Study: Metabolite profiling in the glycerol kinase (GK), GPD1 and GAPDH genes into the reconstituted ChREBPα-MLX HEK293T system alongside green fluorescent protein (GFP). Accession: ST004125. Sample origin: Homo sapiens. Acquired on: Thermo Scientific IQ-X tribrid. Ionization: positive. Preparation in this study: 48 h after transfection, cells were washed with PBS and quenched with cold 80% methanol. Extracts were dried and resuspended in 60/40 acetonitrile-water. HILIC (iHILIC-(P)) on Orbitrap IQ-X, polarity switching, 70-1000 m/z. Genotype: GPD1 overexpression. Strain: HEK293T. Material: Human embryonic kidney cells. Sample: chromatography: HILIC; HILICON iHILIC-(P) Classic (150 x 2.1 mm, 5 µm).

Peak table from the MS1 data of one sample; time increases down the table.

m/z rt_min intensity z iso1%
257.150 3.70 8.1e4 - -
226.144 3.70 6.4e4 - -
313.176 3.70 5.9e4 - -
368.144 3.70 5.8e4 - -
191.092 3.70 5.7e4 - -
277.095 3.70 5.2e4 - -
116.107 3.70 4.7e4 - -
405.200 3.70 4.3e4 - -
298.081 3.70 3.7e4 - -
282.107 3.70 3.3e4 - -
209.129 3.73 1.6e5 - -
237.124 3.73 1.0e5 - -
266.139 3.73 9.0e4 - -
394.353 3.73 4.0e4 - -
104.107 3.75 3.3e5 - -
257.113 3.75 2.9e5 1 12
123.055 3.75 2.8e5 - -
155.082 3.75 1.6e5 - -
117.074 3.75 5.9e4 - -
117.066 3.75 4.9e4 - -
228.196 3.75 4.9e4 - -
402.188 3.75 4.8e4 - -
172.073 3.75 4.2e4 - -
244.191 3.75 3.5e4 - -
334.082 3.75 3.4e4 - -
198.092 3.75 3.3e4 - -
240.160 3.75 3.3e4 - -
119.070 3.78 1.1e5 - -
121.966 3.78 7.9e4 - -
245.150 3.78 6.5e4 - -
252.025 3.78 4.4e4 - -
146.980 3.80 1.9e5 - -
219.080 3.80 1.6e5 - -
227.103 3.80 5.5e4 - -
284.295 3.80 4.1e4 - -
248.170 3.80 3.5e4 - -
236.128 3.82 1.6e5 - -
515.210 3.82 8.8e4 - -
290.117 3.82 8.4e4 - -
352.198 3.82 8.1e4 - -
